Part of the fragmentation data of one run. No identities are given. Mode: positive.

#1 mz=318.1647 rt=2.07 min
Mz <- c(70.066, 84.081, 120.081, 130.066, 153.097, 181.097, 217.135, 227.118, 244.164, 300.171)
RelativeIntensity <- c(12, 11, 21, 15, 11, 14, 10, 32, 44, 100)

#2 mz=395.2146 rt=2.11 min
Mz <- c(70.065, 110.071, 155.094, 217.117, 218.123, 221.100, 225.141, 245.115, 249.100, 266.125)
RelativeIntensity <- c(14, 100, 56, 34, 15, 14, 14, 16, 39, 58)

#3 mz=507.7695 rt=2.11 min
Mz <- c(110.070, 217.116, 237.114, 238.126, 266.127, 296.157, 314.170, 363.176, 473.227, 474.215)
RelativeIntensity <- c(29, 100, 32, 27, 42, 23, 80, 48, 30, 38)

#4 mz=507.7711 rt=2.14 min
Mz <- c(110.072, 191.079, 208.110, 217.118, 266.125, 314.170, 345.168, 346.153, 363.175, 474.213)
RelativeIntensity <- c(32, 19, 22, 100, 23, 66, 21, 24, 25, 20)

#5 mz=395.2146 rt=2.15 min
Mz <- c(110.071, 155.093, 217.119, 221.099, 245.122, 249.102, 266.125, 267.119, 314.169, 345.174)
RelativeIntensity <- c(56, 29, 100, 18, 24, 52, 46, 18, 18, 19)

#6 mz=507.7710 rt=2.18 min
Mz <- c(110.072, 191.080, 217.118, 237.115, 266.122, 314.171, 346.154, 363.175, 473.229, 474.213)
RelativeIntensity <- c(15, 14, 100, 17, 43, 39, 15, 25, 15, 18)

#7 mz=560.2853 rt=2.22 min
Mz <- c(86.099, 120.080, 169.096, 199.104, 203.096, 204.099, 217.117, 229.146, 231.100, 245.111)
RelativeIntensity <- c(18, 14, 21, 16, 15, 17, 90, 16, 79, 100)

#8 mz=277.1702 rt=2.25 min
Mz <- c(70.065, 86.097, 130.052, 147.079, 153.140, 169.134, 181.130, 183.150, 211.141, 227.104)
RelativeIntensity <- c(39, 18, 21, 52, 16, 100, 18, 78, 81, 34)

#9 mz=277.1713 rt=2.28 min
Mz <- c(70.066, 86.097, 130.053, 142.114, 169.129, 170.136, 183.147, 194.139, 211.142, 227.104)
RelativeIntensity <- c(52, 32, 28, 23, 39, 22, 100, 25, 63, 47)

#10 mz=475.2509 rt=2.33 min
Mz <- c(98.061, 116.070, 136.080, 169.130, 197.131, 198.128, 233.130, 234.130, 261.121, 279.136)
RelativeIntensity <- c(20, 18, 29, 43, 84, 20, 100, 20, 83, 45)

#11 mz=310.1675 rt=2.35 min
Mz <- c(84.080, 120.081, 129.098, 147.114, 209.127, 217.133, 226.154, 244.165, 245.166, 300.169)
RelativeIntensity <- c(33, 32, 16, 63, 17, 86, 27, 100, 26, 32)

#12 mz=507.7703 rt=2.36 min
Mz <- c(208.108, 217.116, 226.121, 236.124, 266.117, 314.173, 345.169, 346.150, 347.157, 474.221)
RelativeIntensity <- c(44, 100, 28, 25, 51, 55, 24, 33, 25, 28)

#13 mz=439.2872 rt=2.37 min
Mz <- c(116.071, 167.115, 183.147, 184.151, 211.146, 213.120, 229.155, 230.150, 326.209, 327.214)
RelativeIntensity <- c(20, 15, 67, 16, 25, 30, 100, 19, 69, 11)

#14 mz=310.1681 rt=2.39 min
Mz <- c(70.065, 84.080, 104.053, 120.082, 130.087, 147.113, 217.132, 226.155, 244.165, 300.173)
RelativeIntensity <- c(24, 19, 21, 32, 17, 60, 68, 23, 100, 23)

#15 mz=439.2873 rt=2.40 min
Mz <- c(86.096, 98.062, 183.146, 211.145, 212.146, 213.128, 229.154, 324.228, 326.204, 327.206)
RelativeIntensity <- c(15, 15, 100, 87, 13, 17, 62, 13, 57, 16)

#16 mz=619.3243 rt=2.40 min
Mz <- c(147.116, 201.105, 227.098, 244.167, 245.133, 328.156, 358.159, 376.168, 391.229, 619.322)
RelativeIntensity <- c(14, 22, 12, 100, 13, 13, 11, 31, 23, 40)

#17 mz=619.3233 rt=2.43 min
Mz <- c(104.050, 201.105, 227.106, 244.167, 245.135, 342.163, 358.163, 376.170, 391.241, 488.296)
RelativeIntensity <- c(13, 13, 23, 100, 13, 13, 14, 20, 16, 15)

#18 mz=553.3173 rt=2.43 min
Mz <- c(86.098, 183.150, 211.143, 212.102, 229.152, 230.120, 325.187, 343.193, 423.236, 440.249)
RelativeIntensity <- c(25, 14, 31, 38, 100, 25, 22, 26, 14, 30)

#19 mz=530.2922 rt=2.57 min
Mz <- c(70.069, 127.086, 155.084, 215.133, 217.129, 229.152, 245.143, 246.124, 284.140, 384.226)
RelativeIntensity <- c(10, 22, 27, 11, 9, 100, 10, 9, 15, 9)

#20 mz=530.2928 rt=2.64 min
Mz <- c(120.082, 127.084, 155.080, 201.139, 217.133, 229.155, 245.136, 286.182, 383.232, 414.222)
RelativeIntensity <- c(8, 9, 44, 5, 13, 100, 7, 15, 14, 5)

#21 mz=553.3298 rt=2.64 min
Mz <- c(200.138, 211.138, 212.109, 229.154, 230.153, 285.047, 324.228, 326.208, 327.210, 363.664)
RelativeIntensity <- c(12, 6, 7, 75, 9, 6, 6, 100, 22, 5)

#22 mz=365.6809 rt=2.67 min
Mz <- c(70.066, 120.081, 122.071, 130.083, 147.112, 167.082, 209.136, 217.135, 243.895, 244.164)
RelativeIntensity <- c(11, 26, 15, 14, 22, 100, 10, 13, 9, 70)

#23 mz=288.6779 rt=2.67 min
Mz <- c(110.072, 116.070, 138.063, 145.050, 178.135, 208.096, 223.153, 224.156, 251.127, 252.147)
RelativeIntensity <- c(100, 24, 16, 12, 27, 12, 21, 20, 14, 11)

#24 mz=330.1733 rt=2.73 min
Mz <- c(72.080, 120.081, 141.104, 152.095, 169.095, 199.113, 217.134, 245.129, 270.158, 298.155)
RelativeIntensity <- c(30, 43, 25, 29, 80, 26, 100, 52, 42, 49)

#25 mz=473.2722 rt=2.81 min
Mz <- c(70.069, 164.048, 183.146, 184.149, 215.137, 217.132, 229.154, 243.079, 245.128, 247.041)
RelativeIntensity <- c(15, 8, 9, 9, 10, 69, 100, 9, 23, 9)

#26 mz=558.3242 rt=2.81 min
Mz <- c(98.061, 171.147, 229.146, 245.121, 263.138, 264.144, 328.216, 360.192, 361.189, 368.714)
RelativeIntensity <- c(7, 9, 9, 11, 92, 13, 7, 100, 9, 6)

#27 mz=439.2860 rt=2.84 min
Mz <- c(98.056, 126.057, 183.149, 211.141, 229.154, 230.162, 326.208, 327.198, 363.239, 437.236)
RelativeIntensity <- c(9, 11, 45, 32, 100, 15, 96, 9, 7, 9)

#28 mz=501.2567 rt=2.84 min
Mz <- c(155.080, 183.149, 217.131, 230.112, 240.167, 245.130, 252.129, 261.119, 301.187, 302.149)
RelativeIntensity <- c(24, 34, 21, 100, 22, 28, 27, 29, 27, 19)

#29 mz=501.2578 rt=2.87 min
Mz <- c(136.076, 155.081, 183.149, 204.136, 213.088, 229.096, 230.112, 261.125, 329.185, 337.224)
RelativeIntensity <- c(25, 43, 29, 18, 36, 33, 100, 21, 20, 39)

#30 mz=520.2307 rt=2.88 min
Mz <- c(272.140, 289.131, 391.676, 394.196, 394.700, 396.678, 430.184, 475.732, 476.232, 511.716)
RelativeIntensity <- c(26, 20, 40, 21, 20, 13, 23, 100, 34, 24)

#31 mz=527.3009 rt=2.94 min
Mz <- c(127.085, 155.079, 215.114, 229.153, 274.154, 302.146, 312.767, 371.203, 455.203, 502.751)
RelativeIntensity <- c(21, 56, 10, 100, 12, 11, 14, 13, 11, 11)

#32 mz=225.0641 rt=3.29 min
Mz <- c(111.044, 128.051, 149.020, 153.043, 178.030, 179.058, 180.060, 196.099, 207.055, 225.065)
RelativeIntensity <- c(10, 9, 8, 13, 14, 100, 14, 10, 40, 21)

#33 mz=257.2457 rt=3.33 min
Mz <- c(104.045, 147.072, 159.068, 162.051, 171.068, 172.077, 175.062, 184.068, 236.760, 252.946)
RelativeIntensity <- c(52, 41, 35, 48, 27, 56, 100, 36, 30, 29)

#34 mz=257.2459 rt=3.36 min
Mz <- c(93.059, 144.054, 147.068, 159.068, 162.051, 173.079, 175.062, 186.073, 188.088, 240.137)
RelativeIntensity <- c(15, 15, 23, 100, 27, 17, 66, 14, 14, 18)

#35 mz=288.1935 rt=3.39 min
Mz <- c(160.072, 172.075, 173.084, 175.061, 184.075, 186.052, 188.078, 270.187, 286.169, 288.196)
RelativeIntensity <- c(20, 23, 26, 20, 21, 16, 13, 21, 42, 100)

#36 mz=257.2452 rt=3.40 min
Mz <- c(147.065, 159.067, 160.072, 162.054, 172.073, 175.063, 184.081, 186.088, 188.065, 216.097)
RelativeIntensity <- c(20, 100, 21, 20, 20, 24, 21, 21, 21, 15)

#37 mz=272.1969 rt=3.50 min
Mz <- c(159.067, 172.080, 184.076, 185.084, 186.082, 202.942, 207.049, 215.021, 270.186, 272.198)
RelativeIntensity <- c(50, 9, 17, 32, 6, 6, 6, 5, 33, 100)

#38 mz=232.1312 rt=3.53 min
Mz <- c(130.068, 133.049, 146.061, 147.068, 162.061, 171.102, 175.063, 176.061, 188.070, 232.135)
RelativeIntensity <- c(4, 4, 16, 15, 4, 5, 49, 12, 8, 100)

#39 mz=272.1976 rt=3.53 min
Mz <- c(141.106, 159.067, 160.807, 172.073, 184.076, 186.087, 187.057, 213.081, 270.190, 272.196)
RelativeIntensity <- c(9, 59, 8, 18, 45, 15, 11, 10, 26, 100)

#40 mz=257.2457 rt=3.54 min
Mz <- c(144.043, 147.071, 158.058, 159.066, 162.060, 175.062, 184.073, 185.084, 188.072, 242.156)
RelativeIntensity <- c(11, 19, 12, 100, 17, 61, 29, 14, 13, 14)

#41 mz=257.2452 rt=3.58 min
Mz <- c(146.066, 147.066, 156.088, 158.058, 159.067, 175.065, 186.090, 188.069, 198.095, 200.097)
RelativeIntensity <- c(25, 14, 17, 17, 100, 93, 39, 25, 23, 20)

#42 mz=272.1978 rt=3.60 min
Mz <- c(158.062, 159.064, 160.059, 172.075, 173.081, 175.063, 184.073, 198.086, 270.183, 272.202)
RelativeIntensity <- c(16, 100, 14, 55, 19, 19, 51, 17, 73, 93)

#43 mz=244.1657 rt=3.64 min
Mz <- c(115.056, 145.055, 158.059, 159.068, 172.075, 173.081, 175.064, 184.074, 185.085, 244.167)
RelativeIntensity <- c(6, 8, 9, 63, 13, 9, 6, 6, 15, 100)

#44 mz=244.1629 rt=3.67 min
Mz <- c(120.045, 146.060, 159.068, 160.072, 172.076, 174.052, 175.059, 184.075, 185.084, 186.084)
RelativeIntensity <- c(13, 18, 100, 34, 29, 28, 53, 15, 13, 21)

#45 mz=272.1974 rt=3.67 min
Mz <- c(159.070, 160.072, 172.080, 175.066, 177.073, 184.078, 185.081, 198.093, 270.186, 272.200)
RelativeIntensity <- c(37, 9, 19, 6, 6, 22, 21, 11, 45, 100)

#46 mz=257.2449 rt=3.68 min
Mz <- c(130.065, 158.061, 159.067, 162.057, 172.074, 175.062, 176.068, 184.075, 185.082, 198.093)
RelativeIntensity <- c(16, 16, 81, 24, 26, 100, 18, 22, 18, 32)

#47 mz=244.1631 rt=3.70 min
Mz <- c(146.057, 159.066, 160.076, 172.078, 173.081, 174.055, 175.065, 184.075, 185.084, 186.082)
RelativeIntensity <- c(13, 100, 12, 31, 10, 15, 15, 17, 12, 19)

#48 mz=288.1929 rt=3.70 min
Mz <- c(159.066, 162.056, 172.074, 175.062, 184.076, 188.069, 198.092, 270.186, 286.184, 288.196)
RelativeIntensity <- c(39, 16, 19, 26, 17, 17, 18, 25, 41, 100)

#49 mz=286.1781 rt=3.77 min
Mz <- c(159.066, 172.076, 174.058, 175.061, 184.076, 185.086, 198.090, 212.105, 270.186, 286.179)
RelativeIntensity <- c(89, 35, 22, 34, 38, 33, 55, 25, 39, 100)

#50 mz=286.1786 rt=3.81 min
Mz <- c(159.066, 162.053, 172.077, 175.061, 184.074, 186.061, 198.090, 268.172, 270.185, 286.182)
RelativeIntensity <- c(33, 16, 25, 30, 22, 29, 25, 13, 48, 100)

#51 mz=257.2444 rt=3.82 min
Mz <- c(130.067, 147.065, 159.067, 162.053, 172.074, 175.062, 184.073, 186.087, 188.070, 198.089)
RelativeIntensity <- c(10, 10, 100, 26, 37, 66, 21, 49, 14, 16)

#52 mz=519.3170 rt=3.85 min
Mz <- c(186.090, 233.165, 258.141, 259.142, 260.162, 261.168, 262.181, 338.890, 416.859, 463.831)
RelativeIntensity <- c(3, 4, 14, 7, 100, 20, 6, 3, 4, 4)

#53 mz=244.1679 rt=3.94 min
Mz <- c(158.061, 159.067, 160.071, 168.081, 172.076, 173.078, 184.074, 185.081, 242.154, 244.169)
RelativeIntensity <- c(6, 81, 13, 5, 22, 13, 26, 18, 23, 100)

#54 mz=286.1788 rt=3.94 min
Mz <- c(158.058, 159.068, 162.053, 172.074, 175.060, 183.071, 184.074, 198.089, 199.091, 286.179)
RelativeIntensity <- c(13, 43, 18, 18, 20, 16, 41, 31, 25, 100)

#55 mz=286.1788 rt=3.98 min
Mz <- c(158.058, 159.065, 162.054, 172.074, 175.064, 184.073, 186.083, 198.090, 226.120, 286.182)
RelativeIntensity <- c(28, 39, 22, 23, 40, 55, 21, 62, 16, 100)

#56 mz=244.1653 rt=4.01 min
Mz <- c(130.064, 158.054, 159.067, 160.080, 172.070, 174.091, 175.063, 186.052, 187.062, 244.168)
RelativeIntensity <- c(8, 9, 63, 10, 11, 8, 12, 28, 6, 100)

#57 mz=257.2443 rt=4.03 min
Mz <- c(130.064, 144.046, 158.060, 159.068, 162.055, 172.075, 173.083, 175.062, 186.090, 188.070)
RelativeIntensity <- c(5, 5, 12, 100, 37, 25, 6, 37, 44, 4)

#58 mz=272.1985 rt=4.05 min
Mz <- c(159.067, 160.070, 168.080, 172.076, 173.079, 184.073, 185.081, 186.086, 270.185, 272.200)
RelativeIntensity <- c(39, 4, 3, 16, 3, 31, 19, 4, 45, 100)

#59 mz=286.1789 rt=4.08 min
Mz <- c(159.068, 162.054, 172.075, 175.062, 184.075, 185.082, 198.091, 199.096, 226.122, 286.179)
RelativeIntensity <- c(59, 18, 17, 33, 41, 11, 32, 12, 12, 100)

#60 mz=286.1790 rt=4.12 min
Mz <- c(158.060, 159.067, 162.055, 172.075, 175.063, 183.067, 184.076, 186.082, 198.090, 286.179)
RelativeIntensity <- c(16, 85, 25, 23, 22, 23, 42, 20, 47, 100)

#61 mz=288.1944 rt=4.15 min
Mz <- c(159.068, 162.056, 172.075, 175.064, 184.075, 186.083, 188.067, 198.092, 286.180, 288.197)
RelativeIntensity <- c(39, 12, 15, 12, 12, 14, 8, 7, 32, 100)

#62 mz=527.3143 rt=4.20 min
Mz <- c(169.041, 211.121, 212.133, 250.954, 262.173, 270.187, 271.192, 272.200, 381.271, 411.684)
RelativeIntensity <- c(10, 5, 6, 7, 5, 100, 9, 10, 7, 6)

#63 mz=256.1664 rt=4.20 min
Mz <- c(146.060, 147.067, 159.069, 172.079, 175.062, 184.077, 186.057, 188.072, 189.079, 202.084)
RelativeIntensity <- c(13, 14, 17, 13, 100, 14, 60, 22, 8, 10)

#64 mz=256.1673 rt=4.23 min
Mz <- c(146.060, 159.064, 172.077, 175.061, 184.074, 185.084, 186.055, 188.071, 200.074, 256.168)
RelativeIntensity <- c(17, 34, 21, 100, 29, 26, 65, 18, 13, 56)

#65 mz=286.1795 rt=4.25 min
Mz <- c(158.060, 159.067, 162.053, 172.075, 175.062, 183.067, 184.074, 185.079, 198.090, 286.179)
RelativeIntensity <- c(15, 68, 18, 20, 31, 20, 41, 14, 44, 100)

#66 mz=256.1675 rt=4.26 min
Mz <- c(147.067, 159.068, 172.078, 174.055, 175.065, 184.077, 185.082, 186.053, 188.069, 256.168)
RelativeIntensity <- c(20, 86, 51, 24, 42, 36, 28, 100, 25, 86)

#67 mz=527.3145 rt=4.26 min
Mz <- c(245.101, 270.185, 271.174, 272.199, 273.206, 279.085, 357.184, 381.268, 408.186, 527.315)
RelativeIntensity <- c(8, 100, 10, 22, 11, 9, 26, 18, 8, 20)

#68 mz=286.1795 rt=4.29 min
Mz <- c(159.067, 162.055, 172.074, 175.062, 183.068, 184.075, 198.090, 212.106, 240.136, 286.179)
RelativeIntensity <- c(54, 23, 19, 28, 17, 27, 46, 14, 14, 100)

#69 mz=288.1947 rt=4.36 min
Mz <- c(158.059, 159.068, 162.054, 172.075, 175.061, 176.068, 184.075, 198.090, 286.180, 288.195)
RelativeIntensity <- c(7, 34, 16, 10, 19, 5, 16, 16, 35, 100)

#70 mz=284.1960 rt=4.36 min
Mz <- c(158.060, 159.067, 162.056, 172.073, 183.066, 184.075, 185.082, 186.057, 198.091, 212.106)
RelativeIntensity <- c(28, 67, 35, 35, 41, 100, 28, 39, 90, 29)

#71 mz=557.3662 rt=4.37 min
Mz <- c(270.184, 271.190, 272.200, 273.197, 286.182, 287.178, 287.279, 288.189, 289.197, 422.500)
RelativeIntensity <- c(100, 19, 63, 9, 52, 9, 4, 43, 9, 6)

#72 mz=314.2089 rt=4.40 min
Mz <- c(159.066, 160.081, 162.054, 172.073, 176.070, 184.075, 188.071, 197.076, 298.215, 314.209)
RelativeIntensity <- c(77, 24, 21, 40, 23, 42, 26, 31, 26, 100)

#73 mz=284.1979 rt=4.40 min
Mz <- c(158.059, 159.068, 160.073, 162.053, 172.073, 175.062, 183.066, 184.075, 186.056, 198.090)
RelativeIntensity <- c(27, 74, 27, 28, 43, 29, 50, 82, 61, 100)

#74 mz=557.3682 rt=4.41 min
Mz <- c(172.070, 270.186, 271.187, 272.201, 273.199, 286.177, 287.185, 288.196, 289.197, 516.160)
RelativeIntensity <- c(8, 92, 14, 100, 19, 66, 9, 77, 23, 8)

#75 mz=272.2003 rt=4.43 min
Mz <- c(159.068, 160.071, 168.082, 172.075, 173.081, 184.075, 185.081, 186.087, 270.186, 272.202)
RelativeIntensity <- c(51, 7, 5, 18, 5, 28, 18, 9, 42, 100)

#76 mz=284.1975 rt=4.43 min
Mz <- c(158.059, 159.067, 172.074, 183.067, 184.075, 185.082, 186.057, 198.090, 212.106, 240.137)
RelativeIntensity <- c(20, 51, 23, 32, 78, 31, 19, 100, 19, 17)

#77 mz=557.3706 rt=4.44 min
Mz <- c(159.065, 270.186, 271.184, 272.202, 273.208, 284.195, 286.181, 287.181, 288.194, 298.218)
RelativeIntensity <- c(7, 100, 22, 75, 8, 5, 96, 23, 50, 5)

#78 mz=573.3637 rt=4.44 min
Mz <- c(159.071, 185.083, 198.089, 268.173, 286.178, 287.184, 288.193)
RelativeIntensity <- c(3, 3, 2, 3, 100, 21, 29)

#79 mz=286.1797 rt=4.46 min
Mz <- c(159.068, 162.055, 172.075, 175.061, 183.068, 184.075, 185.083, 198.090, 240.138, 286.181)
RelativeIntensity <- c(44, 15, 17, 19, 16, 40, 14, 50, 11, 100)

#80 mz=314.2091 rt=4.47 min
Mz <- c(158.058, 159.067, 160.076, 172.075, 175.060, 184.074, 186.085, 216.099, 296.203, 314.210)
RelativeIntensity <- c(11, 55, 16, 21, 15, 25, 12, 11, 10, 100)

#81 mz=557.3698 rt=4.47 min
Mz <- c(198.095, 270.184, 271.187, 272.198, 273.199, 274.187, 286.183, 287.185, 288.193, 289.192)
RelativeIntensity <- c(6, 100, 11, 92, 9, 9, 74, 12, 37, 7)

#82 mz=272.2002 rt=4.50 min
Mz <- c(159.068, 160.071, 168.080, 172.074, 175.062, 184.075, 185.082, 186.088, 270.186, 272.202)
RelativeIntensity <- c(37, 5, 5, 19, 7, 27, 25, 9, 42, 100)

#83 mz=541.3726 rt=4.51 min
Mz <- c(199.092, 216.106, 245.960, 270.186, 271.190, 272.200, 273.201, 275.170, 277.043, 395.473)
RelativeIntensity <- c(3, 3, 3, 100, 49, 75, 14, 2, 4, 3)

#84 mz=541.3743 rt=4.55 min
Mz <- c(185.081, 270.186, 271.188, 272.201, 273.205)
RelativeIntensity <- c(3, 100, 17, 88, 13)

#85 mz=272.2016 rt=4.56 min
Mz <- c(159.069, 160.072, 168.080, 172.076, 173.081, 184.076, 185.082, 186.089, 270.187, 272.203)
RelativeIntensity <- c(31, 6, 2, 19, 4, 12, 7, 4, 14, 100)

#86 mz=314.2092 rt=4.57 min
Mz <- c(159.067, 172.077, 174.057, 175.065, 183.071, 184.077, 188.069, 198.089, 296.206, 314.212)
RelativeIntensity <- c(20, 17, 13, 12, 13, 15, 18, 14, 14, 100)

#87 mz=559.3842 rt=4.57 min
Mz <- c(159.070, 162.053, 270.185, 271.191, 272.201, 273.205, 274.207, 288.195, 289.199)
RelativeIntensity <- c(3, 3, 25, 7, 100, 18, 3, 86, 13)

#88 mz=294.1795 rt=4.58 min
Mz <- c(146.054, 159.068, 172.076, 183.076, 198.089, 210.086, 213.919, 224.102, 226.009, 245.096)
RelativeIntensity <- c(15, 100, 21, 29, 20, 36, 16, 24, 17, 20)

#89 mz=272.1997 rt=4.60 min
Mz <- c(159.068, 160.070, 172.075, 173.081, 175.063, 184.074, 185.081, 186.084, 270.184, 272.201)
RelativeIntensity <- c(35, 4, 21, 3, 4, 20, 8, 8, 30, 100)

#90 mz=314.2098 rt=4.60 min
Mz <- c(146.058, 158.058, 159.067, 162.058, 172.075, 175.061, 184.075, 188.073, 216.101, 314.211)
RelativeIntensity <- c(9, 14, 35, 9, 27, 20, 20, 11, 15, 100)

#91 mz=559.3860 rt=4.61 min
Mz <- c(258.154, 270.186, 271.182, 272.201, 273.203, 274.187, 288.198, 289.194, 290.215, 298.218)
RelativeIntensity <- c(10, 62, 25, 100, 39, 10, 81, 20, 8, 13)

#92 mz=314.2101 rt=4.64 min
Mz <- c(158.061, 159.067, 160.074, 172.074, 173.079, 175.061, 184.074, 188.070, 296.199, 314.213)
RelativeIntensity <- c(12, 39, 12, 32, 10, 13, 19, 17, 12, 100)

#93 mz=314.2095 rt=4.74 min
Mz <- c(159.066, 160.074, 162.055, 172.075, 175.061, 184.075, 185.080, 196.074, 198.091, 314.211)
RelativeIntensity <- c(37, 12, 12, 16, 14, 44, 16, 14, 13, 100)

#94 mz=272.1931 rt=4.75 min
Mz <- c(155.071, 159.065, 168.072, 172.075, 175.062, 184.073, 185.071, 186.075, 188.073, 270.183)
RelativeIntensity <- c(10, 46, 10, 31, 24, 46, 11, 15, 11, 100)

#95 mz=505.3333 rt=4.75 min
Mz <- c(97.067, 109.100, 125.100, 135.117, 136.108, 153.125, 154.133, 171.137, 267.985, 288.192)
RelativeIntensity <- c(6, 6, 6, 27, 6, 100, 14, 19, 6, 6)

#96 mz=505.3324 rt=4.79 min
Mz <- c(83.051, 93.071, 111.118, 135.118, 153.125, 154.131, 171.139, 172.136, 288.198, 303.169)
RelativeIntensity <- c(9, 9, 14, 9, 100, 7, 36, 7, 8, 6)

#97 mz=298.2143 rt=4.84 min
Mz <- c(159.066, 172.075, 175.063, 184.074, 185.082, 186.084, 198.091, 210.088, 296.203, 298.215)
RelativeIntensity <- c(49, 27, 5, 21, 9, 7, 6, 15, 29, 100)

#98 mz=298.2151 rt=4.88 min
Mz <- c(159.068, 160.070, 172.076, 173.076, 175.063, 184.075, 185.083, 186.085, 296.201, 298.216)
RelativeIntensity <- c(35, 7, 19, 7, 5, 16, 16, 5, 5, 100)

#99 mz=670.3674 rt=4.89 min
Mz <- c(87.047, 153.125, 187.048, 211.133, 315.104, 381.263, 388.294, 407.350, 503.240, 527.319)
RelativeIntensity <- c(29, 42, 24, 37, 100, 80, 19, 19, 66, 44)

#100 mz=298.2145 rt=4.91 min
Mz <- c(145.047, 159.067, 172.075, 173.080, 184.074, 185.081, 186.086, 198.088, 296.199, 298.216)
RelativeIntensity <- c(4, 30, 16, 5, 27, 19, 7, 5, 8, 100)

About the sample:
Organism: Pseudomonas aeruginosa
Instrument: microTOF LC
Study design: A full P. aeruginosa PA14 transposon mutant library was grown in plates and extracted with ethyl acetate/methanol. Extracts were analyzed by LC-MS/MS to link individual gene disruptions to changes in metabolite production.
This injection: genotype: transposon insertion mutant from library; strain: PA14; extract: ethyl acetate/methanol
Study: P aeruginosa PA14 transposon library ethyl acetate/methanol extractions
